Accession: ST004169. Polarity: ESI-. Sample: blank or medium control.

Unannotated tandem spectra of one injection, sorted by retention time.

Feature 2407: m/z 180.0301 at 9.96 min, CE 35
<peaks>
65.013 26
65.997 19
66.016 18
67.000 11
74.992 5
93.008 6
109.003 19
110.006 22
126.008 80
136.013 8
136.998 9
137.017 17
140.964 9
153.019 32
180.030 999
</peaks>

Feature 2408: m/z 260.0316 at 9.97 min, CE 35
<peaks>
190.014 999
206.009 31
217.026 390
260.032 22
</peaks>

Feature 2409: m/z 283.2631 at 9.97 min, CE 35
<peaks>
135.943 6
190.014 6
229.027 6
256.037 32
283.263 999
</peaks>

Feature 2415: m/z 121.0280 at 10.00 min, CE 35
<peaks>
65.997 266
66.033 7
67.000 6
93.033 101
94.028 50
94.992 54
96.961 6
121.028 999
</peaks>

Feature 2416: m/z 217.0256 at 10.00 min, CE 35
<peaks>
190.014 999
217.026 252
</peaks>

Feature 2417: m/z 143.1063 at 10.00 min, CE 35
<peaks>
57.033 16
58.028 6
59.012 33
69.033 9
71.012 13
71.049 25
73.028 39
74.023 11
76.990 9
81.033 9
83.049 29
85.028 8
87.007 42
89.013 22
97.065 30
99.044 93
99.080 56
100.003 98
100.039 7
100.075 9
101.070 5
102.055 10
113.023 17
115.038 14
115.086 5
117.008 6
125.059 49
126.055 5
143.106 999
</peaks>

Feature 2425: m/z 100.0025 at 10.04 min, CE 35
<peaks>
56.994 25
58.028 24
59.012 16
60.992 17
72.992 653
73.028 16
82.028 42
100.003 999
</peaks>

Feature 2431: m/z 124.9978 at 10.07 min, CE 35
<peaks>
81.008 17
105.931 7
124.998 999
</peaks>

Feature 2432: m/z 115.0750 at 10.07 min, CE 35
<peaks>
59.012 65
69.033 9
71.012 33
71.049 348
72.044 23
72.052 12
73.028 8
74.023 26
74.992 32
87.055 13
89.013 22
97.028 56
98.023 26
115.075 999
</peaks>

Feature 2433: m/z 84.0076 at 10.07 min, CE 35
<peaks>
50.222 261
65.480 301
73.462 242
76.803 286
76.807 249
84.008 999
</peaks>

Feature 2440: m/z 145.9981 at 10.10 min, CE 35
<peaks>
59.012 24
65.997 999
67.000 34
74.023 21
87.007 25
102.008 85
145.998 474
</peaks>

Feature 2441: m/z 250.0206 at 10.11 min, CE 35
<peaks>
93.008 87
102.008 25
108.019 64
109.003 201
133.998 51
136.014 55
136.998 93
152.009 34
166.053 142
168.030 31
179.021 31
180.004 999
180.029 438
196.025 62
206.009 58
207.015 129
207.041 77
222.052 60
</peaks>

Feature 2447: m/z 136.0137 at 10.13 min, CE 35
<peaks>
65.013 570
65.997 976
93.008 120
109.003 96
109.941 293
136.014 999
</peaks>

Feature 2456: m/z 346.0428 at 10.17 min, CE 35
<peaks>
180.030 46
190.015 217
205.025 99
206.009 364
260.031 49
276.026 999
286.011 80
319.032 118
</peaks>

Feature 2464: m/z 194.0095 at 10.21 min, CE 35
<peaks>
65.997 999
102.008 453
142.003 30
164.012 23
166.015 35
194.009 702
</peaks>

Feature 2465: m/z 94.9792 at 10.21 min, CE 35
<peaks>
76.969 999
77.968 20
94.979 634
</peaks>

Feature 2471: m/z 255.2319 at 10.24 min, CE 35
<peaks>
255.232 999
255.288 6
</peaks>

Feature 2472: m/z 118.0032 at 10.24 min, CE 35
<peaks>
59.012 6
65.997 97
72.008 8
73.028 20
74.023 18
74.031 26
118.003 999
</peaks>

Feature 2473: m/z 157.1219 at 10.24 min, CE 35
<peaks>
74.992 9
83.012 14
90.970 72
97.064 11
102.008 403
113.059 92
113.096 30
114.091 8
130.003 130
139.075 16
157.122 999
</peaks>

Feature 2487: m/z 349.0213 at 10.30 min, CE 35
<peaks>
157.014 64
165.019 999
190.014 86
206.010 49
266.021 108
293.032 139
294.016 223
321.026 103
349.020 277
</peaks>

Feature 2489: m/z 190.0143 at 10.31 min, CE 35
<peaks>
65.997 15
85.028 10
87.007 10
93.008 8
111.007 18
114.008 18
120.019 10
121.003 7
129.102 6
136.014 11
136.998 22
148.013 11
164.009 11
190.015 999
</peaks>

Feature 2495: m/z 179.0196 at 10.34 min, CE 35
<peaks>
65.013 999
65.997 518
87.007 41
93.008 50
108.019 184
109.003 825
126.008 28
136.014 517
152.009 74
161.044 36
161.993 34
179.022 100
</peaks>

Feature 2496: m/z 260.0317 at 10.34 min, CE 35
<peaks>
190.014 999
206.009 24
217.026 384
260.032 21
</peaks>

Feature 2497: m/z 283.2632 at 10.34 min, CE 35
<peaks>
135.944 6
190.015 8
229.025 6
256.036 29
283.263 999
</peaks>

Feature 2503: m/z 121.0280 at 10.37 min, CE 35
<peaks>
62.082 5
65.997 263
66.033 13
76.038 12
89.029 6
93.008 7
93.033 99
94.028 49
94.992 46
96.874 9
121.028 999
</peaks>

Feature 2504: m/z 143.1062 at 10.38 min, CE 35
<peaks>
57.033 15
59.012 33
69.033 9
71.012 14
71.049 21
73.028 34
74.023 9
76.990 7
83.049 25
85.028 13
87.007 34
87.044 5
89.013 19
97.028 6
97.064 32
99.044 96
99.080 54
99.924 6
100.003 82
100.039 12
100.075 13
102.055 5
113.023 16
115.039 14
115.086 7
116.024 15
125.059 47
143.106 999
</peaks>

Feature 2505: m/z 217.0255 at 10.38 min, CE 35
<peaks>
96.959 37
190.015 999
191.018 25
217.026 251
</peaks>

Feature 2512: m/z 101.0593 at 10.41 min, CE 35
<peaks>
56.994 58
57.033 10
58.028 22
59.012 13
60.008 31
60.992 400
72.992 13
73.028 39
73.039 16
73.995 20
101.059 999
</peaks>

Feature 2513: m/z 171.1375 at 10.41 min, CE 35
<peaks>
59.012 32
65.997 30
71.049 22
72.992 11
73.028 21
78.957 12
83.024 23
83.049 17
84.008 41
85.028 16
89.013 43
96.959 56
99.080 28
100.987 53
102.008 15
109.064 40
110.060 11
111.080 98
116.024 37
125.096 17
127.013 13
127.075 203
127.111 131
127.997 31
128.078 12
130.086 32
131.011 21
142.964 58
144.019 257
145.003 27
145.014 32
145.024 13
152.993 14
153.091 112
156.006 23
171.138 999
</peaks>

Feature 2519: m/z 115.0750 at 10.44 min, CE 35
<peaks>
59.012 52
71.012 41
71.049 331
72.044 22
72.052 9
73.039 13
74.023 24
74.992 20
87.055 10
89.013 22
97.028 37
97.039 13
98.023 24
115.075 999
</peaks>

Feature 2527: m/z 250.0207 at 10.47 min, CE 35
<peaks>
93.008 86
102.008 29
108.019 57
109.003 191
126.009 22
133.998 77
136.014 63
136.998 83
152.008 34
166.053 105
168.030 36
179.021 24
180.004 999
180.029 444
196.025 62
206.010 70
207.015 130
207.041 45
222.053 67
</peaks>

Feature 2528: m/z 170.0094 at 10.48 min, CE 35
<peaks>
59.012 95
65.997 478
67.000 75
83.024 103
84.007 71
85.974 56
89.013 100
90.008 93
96.959 196
99.018 116
99.080 59
100.002 76
100.987 228
102.008 140
109.064 66
111.080 139
118.003 401
124.003 59
124.075 69
125.096 78
126.001 80
126.091 90
126.099 142
126.904 71
127.013 98
127.075 540
127.111 139
129.968 65
131.011 54
142.122 280
142.964 332
143.007 89
144.019 999
152.106 98
153.091 217
170.010 575
</peaks>

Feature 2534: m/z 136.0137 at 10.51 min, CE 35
<peaks>
65.013 578
65.997 999
93.008 121
109.003 91
109.940 248
136.014 921
</peaks>

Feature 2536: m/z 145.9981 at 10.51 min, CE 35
<peaks>
59.012 22
65.997 999
67.000 23
87.007 27
102.008 84
145.998 460
</peaks>

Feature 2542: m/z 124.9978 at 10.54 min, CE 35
<peaks>
72.059 6
81.008 13
97.003 10
124.998 999
</peaks>

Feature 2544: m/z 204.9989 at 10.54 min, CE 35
<peaks>
89.997 58
90.008 110
102.008 87
117.008 30
121.998 36
133.998 999
149.993 712
161.993 87
177.988 181
178.014 160
205.000 29
</peaks>

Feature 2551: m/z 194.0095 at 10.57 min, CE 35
<peaks>
65.997 999
90.008 21
96.959 29
102.008 471
142.003 27
164.012 27
166.014 33
194.009 759
</peaks>

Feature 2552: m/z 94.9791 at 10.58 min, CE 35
<peaks>
76.969 999
94.979 654
</peaks>

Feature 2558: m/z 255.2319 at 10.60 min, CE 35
<peaks>
255.232 999
255.287 6
</peaks>

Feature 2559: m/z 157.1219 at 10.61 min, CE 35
<peaks>
83.012 16
87.044 10
90.970 52
97.065 11
102.008 445
113.059 89
113.095 21
130.003 97
139.075 14
157.122 999
</peaks>
